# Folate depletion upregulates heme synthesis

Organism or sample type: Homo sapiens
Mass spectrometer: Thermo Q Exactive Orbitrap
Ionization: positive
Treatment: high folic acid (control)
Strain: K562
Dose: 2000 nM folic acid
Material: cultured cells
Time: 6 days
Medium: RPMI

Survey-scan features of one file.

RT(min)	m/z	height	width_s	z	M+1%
19.04	561.829	9.8e5	21	-	-
19.04	738.812	9.2e5	15	-	-
19.04	539.848	8.6e5	21	-	-
19.04	477.847	8.3e5	17	-	-
19.04	612.838	7.3e5	17	-	-
19.04	822.794	7.3e5	19	-	-
19.04	526.884	7.1e5	21	-	-
19.04	928.759	7.0e5	17	-	-
19.04	802.785	6.8e5	11	-	-
19.04	707.811	6.7e5	15	-	-
19.04	601.848	6.7e5	15	-	-
19.04	623.830	6.4e5	19	-	-
19.04	656.803	6.4e5	17	-	-
19.04	625.787	6.0e5	19	-	-
19.04	316.188	5.6e5	50	1	23
19.04	212.936	5.5e5	24	-	-
19.04	528.856	5.1e5	19	-	-
19.04	645.811	5.0e5	15	-	-
19.04	848.720	4.7e5	21	-	-
19.04	866.762	4.7e5	19	-	-
19.04	455.865	4.4e5	21	-	-
19.04	813.775	3.8e5	21	-	-
19.04	447.348	3.5e5	15	-	-
19.04	780.803	3.4e5	13	-	-
19.04	888.742	3.2e5	13	-	-
19.04	824.767	2.9e5	17	-	-
19.04	519.823	2.7e5	9	-	-
19.04	837.720	2.6e5	13	-	-
19.04	753.746	2.4e5	11	-	-
19.04	932.703	2.3e5	24	-	-
19.04	811.803	1.9e5	19	-	-
19.04	919.741	1.9e5	11	-	-
19.04	317.916	1.8e5	17	-	-
19.04	700.767	1.8e5	19	-	-
19.04	613.340	1.6e5	13	-	-
19.04	606.294	1.5e5	13	-	-
19.04	761.296	1.3e5	9	2	131
19.04	520.341	1.2e5	11	-	-
19.04	84.081	1.0e5	19	-	-
19.08	499.829	1.5e6	17	-	-
19.08	128.949	1.3e6	15	-	-
19.08	782.775	1.3e6	19	-	-
19.08	413.860	1.1e6	21	-	-
19.08	360.878	9.2e5	21	-	-
19.08	497.856	9.1e5	19	-	-
19.08	826.740	8.8e5	19	-	-
19.08	583.811	6.7e5	19	-	-
19.08	413.874	6.2e5	19	-	-
19.08	718.803	6.0e5	17	-	-
19.08	687.802	5.3e5	21	-	-
19.08	234.908	4.9e5	11	-	-
19.08	398.885	4.7e5	17	-	-
19.08	274.898	4.3e5	19	-	-
19.08	685.829	4.2e5	17	-	-
19.08	740.785	4.1e5	21	-	-
19.08	128.962	3.9e5	24	-	-
19.08	886.766	3.5e5	17	-	-
19.08	509.850	2.9e5	19	1	32
19.08	731.753	2.7e5	21	-	-
19.08	655.832	2.4e5	11	-	-
19.08	689.774	2.2e5	9	-	-
19.08	990.758	2.2e5	19	-	-
19.08	162.954	2.1e5	24	-	-
19.08	371.882	1.9e5	11	-	-
19.08	593.332	1.8e5	17	-	-
19.08	542.322	1.8e5	9	-	-
19.08	500.331	1.7e5	15	-	-
19.08	484.896	1.6e5	37	-	-
19.08	70.754	1.2e5	15	-	-
19.08	194.115	1.1e5	22	-	-
19.11	742.758	1.1e6	19	-	-
19.11	559.856	3.4e5	21	-	-
19.11	855.767	3.3e5	11	-	-
19.11	436.357	2.9e5	15	-	-
19.11	340.865	2.8e5	13	-	-
19.11	128.969	2.6e5	9	-	-
19.11	128.963	2.2e5	28	-	-
19.11	307.896	2.2e5	4	-	-
19.11	877.747	2.1e5	15	-	-
19.11	166.975	1.8e5	19	-	-
19.11	660.779	1.6e5	19	-	-
19.11	773.757	1.6e5	11	-	-
19.11	890.705	1.3e5	9	-	-
19.11	320.904	1.1e5	11	-	-
19.15	572.805	2.4e5	21	-	-
19.15	128.937	2.0e5	15	-	-
19.15	286.928	2.0e5	15	-	-
19.15	562.330	1.9e5	17	-	-
19.15	426.869	1.8e5	26	-	-
19.15	308.886	1.7e5	24	-	-
19.15	414.850	1.1e5	13	-	-
19.15	292.908	1.1e5	17	-	-
19.18	795.739	1.8e5	9	-	-
19.18	378.880	1.5e5	15	-	-
19.22	128.971	2.1e5	11	-	-
19.22	226.937	9.7e4	17	-	-
19.26	234.077	8.4e5	50	-	-
19.26	162.929	1.6e5	20	-	-
19.29	144.928	4.1e5	11	-	-
19.29	268.893	1.8e5	17	-	-
